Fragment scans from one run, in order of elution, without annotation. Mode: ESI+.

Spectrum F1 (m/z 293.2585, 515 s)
142.122; 11 | 158.960; 27 | 160.132; 100 | 161.135; 51 | 205.136; 21 | 226.950; 8 | 227.950; 3 | 273.220; 33

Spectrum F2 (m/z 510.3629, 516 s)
170.960; 98 | 376.264; 90 | 397.915; 90 | 444.874; 71 | 471.102; 78 | 478.290; 90 | 480.110; 100 | 499.330; 71 | 507.491; 100 | 508.344; 92

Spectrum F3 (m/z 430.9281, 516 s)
158.961; 12 | 226.952; 100 | 226.982; 14 | 227.956; 13 | 343.169; 11 | 343.726; 12 | 362.990; 12 | 415.238; 13 | 428.241; 12 | 429.151; 14

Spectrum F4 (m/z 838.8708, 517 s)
226.953; 100 | 362.926; 32 | 430.912; 32 | 702.863; 40 | 763.623; 28 | 770.857; 48 | 797.072; 24 | 810.792; 24 | 812.516; 25 | 837.324; 24

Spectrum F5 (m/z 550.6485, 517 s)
174.083; 37 | 200.963; 50 | 284.332; 59 | 297.345; 48 | 298.351; 100 | 456.839; 37 | 481.263; 39 | 503.232; 37 | 538.882; 51 | 548.835; 42

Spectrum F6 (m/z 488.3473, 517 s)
216.917; 68 | 217.119; 54 | 226.949; 62 | 319.134; 54 | 440.884; 51 | 477.842; 50 | 485.280; 100 | 485.344; 56 | 485.373; 67 | 486.304; 58

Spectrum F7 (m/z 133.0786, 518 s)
79.058; 5 | 92.047; 6 | 106.061; 5 | 107.069; 11 | 115.962; 5 | 117.043; 6 | 121.090; 7 | 131.057; 7 | 133.075; 100

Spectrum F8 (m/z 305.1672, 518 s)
289.161; 74 | 292.040; 54 | 303.096; 88 | 303.169; 100 | 303.196; 60

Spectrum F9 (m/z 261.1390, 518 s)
166.859; 47 | 187.055; 54 | 192.982; 100 | 215.110; 70 | 245.118; 71 | 259.080; 73 | 259.114; 93 | 259.215; 25

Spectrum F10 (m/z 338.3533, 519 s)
135.123; 20 | 142.123; 19 | 149.128; 25 | 198.185; 23 | 254.257; 23 | 268.255; 20 | 303.307; 44 | 304.304; 22 | 321.318; 100 | 322.310; 32

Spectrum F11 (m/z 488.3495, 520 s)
129.986; 58 | 217.052; 44 | 226.949; 60 | 313.993; 64 | 349.966; 46 | 362.930; 50 | 477.838; 81 | 485.295; 100 | 486.340; 47 | 486.767; 60

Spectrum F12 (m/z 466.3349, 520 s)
133.977; 68 | 226.960; 75 | 265.965; 83 | 332.178; 68 | 352.794; 83 | 424.174; 73 | 426.131; 81 | 445.235; 73 | 463.301; 70 | 463.783; 100

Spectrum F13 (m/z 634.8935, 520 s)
226.950; 94 | 311.298; 44 | 362.931; 43 | 430.916; 100 | 498.895; 75 | 500.950; 36 | 566.893; 74 | 624.735; 34 | 631.372; 34 | 632.340; 34

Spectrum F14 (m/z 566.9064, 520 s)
226.952; 100 | 227.951; 24 | 294.940; 51 | 362.922; 56 | 430.910; 37 | 497.367; 20 | 533.331; 22 | 550.819; 25 | 551.263; 20 | 563.410; 22

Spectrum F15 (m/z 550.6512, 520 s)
128.947; 63 | 276.019; 94 | 294.941; 69 | 298.350; 85 | 299.346; 73 | 430.914; 69 | 451.192; 63 | 496.179; 67 | 525.279; 100 | 549.148; 90

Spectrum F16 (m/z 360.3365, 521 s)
123.113; 21 | 158.964; 100 | 226.951; 43 | 236.103; 20 | 240.104; 18 | 302.878; 18 | 304.289; 27 | 319.155; 28 | 328.147; 21 | 341.313; 19

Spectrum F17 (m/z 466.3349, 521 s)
129.056; 72 | 226.953; 88 | 234.114; 83 | 322.327; 88 | 329.241; 77 | 432.948; 78 | 463.241; 70 | 463.278; 100 | 463.310; 70 | 464.784; 80

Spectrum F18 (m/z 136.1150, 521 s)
106.065; 31 | 107.066; 29 | 108.062; 27 | 115.961; 31 | 119.056; 43 | 120.082; 33 | 121.090; 100 | 122.090; 29 | 132.075; 19 | 134.079; 13

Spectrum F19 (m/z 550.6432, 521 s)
129.991; 44 | 186.082; 49 | 241.073; 52 | 298.348; 100 | 416.042; 52 | 417.143; 39 | 482.259; 43 | 528.999; 48 | 548.342; 47 | 548.394; 74

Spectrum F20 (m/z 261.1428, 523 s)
134.997; 78 | 187.058; 68 | 259.103; 100 | 259.168; 78

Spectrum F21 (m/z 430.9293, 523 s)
158.069; 17 | 158.963; 26 | 226.949; 100 | 227.949; 14 | 287.151; 14 | 294.933; 14 | 298.025; 10 | 362.915; 20 | 362.945; 11 | 429.230; 19

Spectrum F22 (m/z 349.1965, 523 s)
161.131; 53 | 218.171; 78 | 249.144; 71 | 289.151; 97 | 307.258; 67 | 308.266; 74 | 347.068; 100 | 347.132; 78 | 347.184; 62 | 347.211; 72

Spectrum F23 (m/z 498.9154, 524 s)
158.966; 22 | 226.950; 100 | 294.936; 14 | 362.923; 27 | 366.380; 17 | 429.291; 13 | 430.954; 16 | 456.839; 16 | 463.784; 16 | 479.252; 16

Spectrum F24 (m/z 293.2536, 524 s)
142.119; 20 | 146.118; 16 | 158.111; 17 | 158.964; 60 | 160.134; 100 | 160.883; 8 | 161.134; 21 | 226.956; 31 | 273.221; 23 | 291.221; 18

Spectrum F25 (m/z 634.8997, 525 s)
158.962; 30 | 173.087; 16 | 226.951; 100 | 362.924; 36 | 430.911; 27 | 498.903; 68 | 502.947; 16 | 566.908; 23 | 567.902; 16 | 631.441; 19

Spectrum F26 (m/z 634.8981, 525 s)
158.965; 27 | 226.951; 100 | 283.261; 20 | 362.924; 23 | 430.910; 25 | 498.898; 56 | 598.424; 20 | 632.346; 36 | 632.444; 20 | 634.893; 32

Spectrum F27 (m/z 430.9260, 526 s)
158.963; 23 | 226.950; 100 | 227.954; 18 | 294.927; 11 | 312.317; 9 | 362.948; 10 | 415.242; 8 | 428.325; 10 | 429.268; 8 | 429.311; 13

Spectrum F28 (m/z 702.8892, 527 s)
226.951; 100 | 227.001; 20 | 228.960; 20 | 363.941; 22 | 430.909; 92 | 562.370; 25 | 566.886; 69 | 634.871; 26 | 686.997; 28 | 701.303; 30

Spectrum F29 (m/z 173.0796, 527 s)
126.966; 8 | 173.078; 100

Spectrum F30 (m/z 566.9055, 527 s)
121.013; 32 | 226.952; 93 | 227.955; 32 | 294.938; 72 | 362.925; 100 | 430.913; 61 | 464.787; 30 | 529.321; 31 | 532.365; 30 | 563.365; 33

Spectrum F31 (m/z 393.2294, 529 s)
158.968; 100 | 207.024; 51 | 319.239; 68 | 327.930; 65 | 345.095; 43 | 362.201; 85 | 391.101; 45 | 391.156; 68 | 391.215; 75 | 391.274; 57

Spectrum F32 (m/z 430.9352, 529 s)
158.962; 14 | 226.952; 100 | 227.947; 7 | 275.114; 7 | 294.948; 11 | 305.128; 9 | 315.125; 8 | 362.931; 9 | 363.934; 10 | 399.257; 11

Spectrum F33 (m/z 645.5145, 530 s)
243.947; 66 | 265.973; 74 | 299.111; 71 | 376.947; 100 | 378.262; 67 | 406.955; 59 | 621.510; 70 | 631.211; 71 | 635.878; 67 | 642.211; 60

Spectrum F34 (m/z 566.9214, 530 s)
158.962; 50 | 226.947; 41 | 227.949; 24 | 228.954; 25 | 296.947; 21 | 362.925; 66 | 430.916; 100 | 431.927; 25 | 501.203; 20 | 565.342; 27

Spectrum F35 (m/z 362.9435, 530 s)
158.964; 38 | 226.951; 100 | 278.915; 15 | 297.005; 16 | 305.168; 17 | 319.037; 16 | 342.306; 14 | 360.145; 16 | 361.104; 17 | 361.152; 21

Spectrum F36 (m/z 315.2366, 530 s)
168.097; 86 | 215.048; 100 | 245.105; 58 | 295.111; 74 | 313.208; 79

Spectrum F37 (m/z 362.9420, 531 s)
158.964; 17 | 173.089; 24 | 192.948; 16 | 226.950; 100 | 227.953; 17 | 296.881; 19 | 361.139; 13 | 361.153; 17 | 361.271; 13 | 361.316; 13

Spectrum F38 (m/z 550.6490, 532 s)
158.965; 58 | 299.107; 56 | 362.122; 61 | 362.914; 58 | 481.257; 92 | 503.236; 64 | 524.972; 94 | 539.509; 61 | 547.851; 70 | 548.618; 100

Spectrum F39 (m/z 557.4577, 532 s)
311.181; 80 | 347.101; 96 | 354.892; 82 | 362.936; 100 | 459.341; 77 | 553.239; 100 | 554.361; 80 | 554.864; 73 | 555.273; 84 | 555.394; 71

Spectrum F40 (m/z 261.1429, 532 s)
259.080; 100 | 259.115; 66

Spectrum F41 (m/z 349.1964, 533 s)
160.134; 92 | 212.993; 55 | 218.184; 55 | 227.952; 69 | 281.911; 69 | 308.275; 88 | 347.086; 57 | 347.127; 73 | 347.162; 100 | 347.223; 61

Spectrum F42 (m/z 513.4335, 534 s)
90.974; 37 | 226.953; 100 | 242.926; 39 | 243.945; 45 | 306.891; 39 | 311.926; 38 | 351.075; 34 | 380.827; 37 | 475.095; 37 | 510.330; 35

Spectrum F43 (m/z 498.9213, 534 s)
158.960; 13 | 226.952; 100 | 226.983; 18 | 227.953; 12 | 362.927; 29 | 411.192; 13 | 430.917; 20 | 463.277; 12 | 496.824; 13 | 497.241; 11

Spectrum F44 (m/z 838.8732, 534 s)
158.963; 19 | 226.951; 100 | 362.927; 30 | 363.934; 19 | 430.912; 26 | 702.865; 46 | 703.868; 22 | 770.862; 26 | 793.848; 21 | 804.987; 20

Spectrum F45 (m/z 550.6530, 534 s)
257.133; 33 | 270.977; 27 | 275.116; 31 | 282.904; 33 | 298.342; 100 | 324.361; 26 | 362.925; 28 | 448.257; 31 | 518.304; 45 | 547.441; 26

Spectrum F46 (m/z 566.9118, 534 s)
173.157; 18 | 226.952; 100 | 294.935; 42 | 362.928; 60 | 418.866; 19 | 430.915; 48 | 555.932; 19 | 563.378; 22 | 564.628; 18 | 565.402; 18

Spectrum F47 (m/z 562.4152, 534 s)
226.947; 66 | 286.961; 19 | 287.109; 19 | 294.947; 22 | 362.922; 32 | 381.305; 19 | 430.913; 100 | 498.893; 20 | 556.228; 25 | 559.308; 19

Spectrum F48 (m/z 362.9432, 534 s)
90.972; 14 | 158.964; 18 | 159.975; 7 | 172.971; 10 | 226.953; 100 | 296.997; 11 | 315.142; 12 | 360.114; 8 | 360.164; 9 | 361.232; 9

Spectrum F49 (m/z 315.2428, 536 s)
107.075; 89 | 269.877; 100 | 273.060; 14 | 283.000; 41 | 313.357; 84

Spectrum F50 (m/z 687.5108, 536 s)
510.437; 53 | 560.369; 56 | 560.843; 70 | 566.898; 72 | 653.233; 70 | 672.417; 70 | 672.943; 64 | 677.405; 56 | 684.440; 100 | 685.274; 58

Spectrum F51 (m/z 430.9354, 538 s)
158.961; 8 | 226.950; 100 | 227.955; 9 | 294.936; 12 | 303.010; 8 | 362.936; 14 | 397.242; 9 | 428.238; 9 | 429.314; 16 | 429.341; 11

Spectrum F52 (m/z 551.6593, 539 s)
184.988; 52 | 200.938; 45 | 226.956; 79 | 283.050; 48 | 287.142; 40 | 298.347; 100 | 299.350; 42 | 430.920; 41 | 481.276; 41 | 482.277; 42

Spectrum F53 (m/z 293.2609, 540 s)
102.090; 25 | 111.119; 21 | 140.105; 35 | 142.116; 23 | 143.133; 23 | 158.964; 57 | 160.133; 100 | 161.064; 27 | 171.115; 33 | 273.214; 37

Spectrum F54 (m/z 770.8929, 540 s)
158.963; 43 | 226.953; 100 | 308.952; 16 | 410.973; 17 | 430.914; 31 | 498.899; 21 | 634.872; 39 | 741.257; 16 | 758.059; 18 | 763.289; 18

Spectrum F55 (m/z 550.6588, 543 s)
158.959; 44 | 215.090; 46 | 296.338; 48 | 298.350; 100 | 362.926; 50 | 430.929; 53 | 435.339; 61 | 547.837; 44 | 548.368; 43 | 548.895; 64

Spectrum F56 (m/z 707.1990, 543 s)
226.949; 84 | 352.872; 54 | 363.931; 100 | 431.929; 61 | 432.926; 59 | 652.594; 61 | 669.491; 57 | 687.690; 59 | 692.216; 71 | 704.409; 69

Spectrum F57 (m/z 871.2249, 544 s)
158.960; 52 | 226.950; 100 | 265.963; 39 | 296.998; 44 | 430.909; 53 | 481.173; 42 | 835.581; 56 | 837.998; 45 | 868.695; 51 | 869.473; 48

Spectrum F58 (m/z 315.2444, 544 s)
198.999; 100 | 272.940; 46 | 313.164; 80 | 313.213; 89 | 313.362; 91

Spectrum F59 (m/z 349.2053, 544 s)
106.098; 20 | 215.051; 93 | 218.178; 100 | 346.038; 30 | 347.331; 26

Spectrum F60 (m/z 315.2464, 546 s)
245.062; 42 | 255.089; 60 | 268.080; 41 | 277.873; 58 | 313.212; 100

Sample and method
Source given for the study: Homo sapiens
Acquired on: maXis
Study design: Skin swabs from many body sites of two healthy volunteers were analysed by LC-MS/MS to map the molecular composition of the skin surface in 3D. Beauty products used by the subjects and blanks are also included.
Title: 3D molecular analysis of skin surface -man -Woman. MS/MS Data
